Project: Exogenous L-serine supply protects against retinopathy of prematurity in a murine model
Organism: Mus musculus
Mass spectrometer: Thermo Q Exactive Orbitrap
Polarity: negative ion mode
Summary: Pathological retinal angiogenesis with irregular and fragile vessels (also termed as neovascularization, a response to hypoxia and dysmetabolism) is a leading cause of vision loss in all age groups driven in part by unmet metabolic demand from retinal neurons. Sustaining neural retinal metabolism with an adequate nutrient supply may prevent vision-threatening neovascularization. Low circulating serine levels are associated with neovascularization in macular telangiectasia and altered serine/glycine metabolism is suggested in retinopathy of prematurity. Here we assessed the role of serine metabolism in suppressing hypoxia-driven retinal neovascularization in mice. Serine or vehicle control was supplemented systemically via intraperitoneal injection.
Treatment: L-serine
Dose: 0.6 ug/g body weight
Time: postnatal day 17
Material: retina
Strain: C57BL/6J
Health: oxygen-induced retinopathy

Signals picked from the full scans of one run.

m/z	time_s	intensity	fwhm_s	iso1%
116.070	5	3.4e5	7	-
146.023	7	1.0e6	7	-
74.023	7	6.8e5	8	-
80.964	7	5.9e5	13	-
73.028	7	4.3e5	7	-
96.008	7	3.7e5	5	-
93.033	9	5.0e5	14	-
91.021	9	1.1e5	13	-
94.979	10	2.9e6	34	-
172.956	10	7.2e5	29	-
154.946	10	3.4e5	63	-
325.183	12	7.6e5	158	-
339.199	12	5.4e5	158	-
82.029	20	2.9e5	74	-
297.152	29	3.2e5	160	21
326.186	29	1.4e5	164	-
312.171	31	1.5e5	170	-
105.044	40	4.8e5	191	-
200.093	40	1.2e5	190	-
83.024	44	1.7e6	12	-
106.059	45	1.2e5	13	-
106.020	49	1.3e5	5	-
106.040	56	1.7e7	183	5
109.039	56	1.8e6	192	4
132.055	56	1.4e6	194	5
91.029	56	1.3e6	190	-
121.050	56	8.7e5	191	-
133.050	56	8.4e5	178	-
92.024	56	8.2e5	190	3
163.061	56	7.7e5	188	-
82.040	56	7.2e5	187	-
130.040	56	6.2e5	190	-
148.050	56	6.2e5	187	7
136.050	56	5.7e5	190	-
118.040	56	5.2e5	191	-
110.035	56	4.9e5	175	-
186.077	56	4.4e5	188	10
150.066	56	4.2e5	192	-
134.034	56	4.1e5	191	-
124.050	56	3.5e5	47	-
175.061	56	3.0e5	188	9
162.066	56	2.8e5	188	-
189.077	56	2.4e5	191	-
177.077	56	2.3e5	188	10
149.045	56	2.2e5	190	-
108.019	56	2.2e5	157	-
107.024	56	2.0e5	192	-
138.066	56	1.9e5	192	-
173.082	56	1.9e5	192	12
187.061	56	1.7e5	188	-
116.024	56	1.7e5	188	-
96.055	56	1.7e5	189	-
134.071	56	1.6e5	136	-
202.072	56	1.6e5	190	-
216.088	56	1.6e5	174	-
161.045	56	1.5e5	188	9
158.046	56	1.5e5	176	-
111.055	56	1.5e5	192	-
160.050	56	1.5e5	165	-
184.061	56	1.4e5	185	-
210.077	56	1.4e5	191	9
89.013	56	1.3e5	37	-
201.077	56	1.3e5	172	11
160.061	56	1.3e5	152	-
162.077	56	1.2e5	170	-
185.082	56	1.1e5	188	-
106.060	81	1.2e5	11	-
107.035	90	5.6e6	376	3
131.035	90	1.2e6	178	5
145.050	90	1.1e6	191	-
120.055	90	7.7e5	191	6
157.050	90	5.7e5	188	8
171.066	90	5.1e5	190	9
90.008	90	4.5e5	154	-
159.066	90	4.2e5	190	-
147.066	90	3.9e5	188	-
123.055	90	3.6e5	192	-
172.061	90	2.8e5	178	-
198.077	90	2.4e5	188	-
144.055	90	2.2e5	192	10
190.072	90	1.9e5	179	-
146.071	90	1.9e5	191	-
106.059	90	1.6e5	22	-
225.088	90	1.4e5	188	-
214.072	90	1.3e5	134	-
173.045	90	1.3e5	185	-
183.066	90	1.3e5	192	-
161.082	90	1.3e5	190	-
108.055	90	1.1e5	175	-
119.060	90	1.1e5	191	-
106.020	94	1.3e5	20	-
83.024	101	1.9e6	86	-
213.088	101	1.8e5	188	12
165.077	101	1.2e5	192	-
106.020	108	1.2e5	10	-
76.969	112	6.2e5	517	-
340.202	114	1.2e5	157	-
154.946	115	2.5e5	63	-
81.045	122	3.8e5	190	3
106.020	122	1.3e5	13	-
122.034	133	5.8e5	157	-
68.013	133	5.0e5	5	-
95.024	133	2.7e5	184	-
149.993	133	2.4e5	451	-
111.019	133	2.0e5	5	-
125.034	133	1.9e5	5	-
99.019	133	1.5e5	5	-
152.045	133	1.4e5	10	-
96.008	133	1.3e5	5	-
97.039	133	1.3e5	129	-
113.034	133	1.2e5	5	-
137.034	133	1.2e5	5	-
232.923	133	1.2e5	34	-
138.029	133	1.1e5	5	-
106.059	138	1.3e5	21	-
106.020	148	1.2e5	9	-
106.020	156	1.2e5	20	-
747.516	160	1.2e5	15	36
878.496	161	6.7e5	11	53
834.527	161	2.1e5	17	45
885.547	161	1.8e5	24	52
906.527	161	1.8e5	11	58
857.516	161	1.7e5	17	58
204.087	167	2.4e5	21	8
265.147	167	1.7e5	12	-
250.144	167	1.6e5	8	13
106.060	167	1.3e5	31	-
314.029	167	1.1e5	10	-
283.263	171	3.8e6	15	17
327.232	171	3.5e6	12	21
303.232	171	3.2e6	10	19
281.247	171	2.0e6	10	18
194.972	171	3.3e5	15	9
305.247	171	1.8e5	12	18
329.247	171	1.3e5	12	28
331.263	171	1.2e5	12	24
301.216	171	1.2e5	9	-
255.232	173	6.6e6	12	16
279.232	173	5.8e5	11	19
253.216	173	4.8e5	11	13
329.046	173	2.7e5	9	-
305.175	173	2.5e5	11	18
866.552	173	1.8e5	22	55
762.506	173	1.2e5	40	-
252.072	174	4.9e6	10	8
374.243	174	2.0e6	10	18
227.200	174	8.8e5	10	15
225.185	174	1.1e5	12	-
268.067	176	2.3e5	10	-
199.169	178	1.2e6	10	11
151.039	178	1.3e5	10	-
293.175	180	4.6e6	8	16
236.095	180	1.3e6	9	8
236.104	180	1.0e6	8	13
230.996	180	9.4e5	9	8
221.153	180	7.6e5	8	12
185.153	180	2.6e5	8	11
220.145	180	1.7e5	10	-
182.008	181	1.4e5	12	-
208.100	183	1.2e5	10	-
171.138	185	2.0e6	8	8
162.980	185	1.5e5	12	-
106.020	185	1.4e5	28	-
106.059	185	1.1e5	36	-
236.077	186	2.8e7	8	9
188.110	186	2.6e7	10	9
116.052	186	1.9e6	10	4
83.024	186	1.8e6	68	-
220.082	186	3.7e5	15	9
237.077	186	3.4e5	6	12
820.569	186	2.5e5	59	56
132.866	186	1.4e5	18	-
189.109	186	1.4e5	6	-
80.964	188	6.4e5	14	-
94.996	188	4.9e5	7	-
165.039	188	4.6e5	8	-
173.024	188	4.2e5	7	-
329.189	189	2.0e5	8	17
480.308	189	1.6e5	20	27
568.267	189	1.3e5	13	34
157.122	191	3.2e6	8	8
524.277	191	2.3e5	17	33
220.100	193	7.0e5	8	10
229.935	193	1.3e5	13	-
150.000	197	8.3e5	9	5
143.106	199	5.2e5	9	5
452.277	199	1.4e5	12	22
246.990	199	1.2e5	9	-
556.324	200	2.7e5	15	26
112.984	201	1.3e7	6	2
68.994	201	1.6e6	6	-
199.169	201	3.5e5	7	11
213.962	203	6.0e6	10	6
114.935	203	1.3e6	48	-
116.933	203	5.5e5	47	-
242.175	203	5.4e5	6	13
252.072	203	1.6e5	6	-
236.077	204	1.1e6	6	8
188.110	204	9.8e5	6	-
293.175	204	1.3e5	6	-
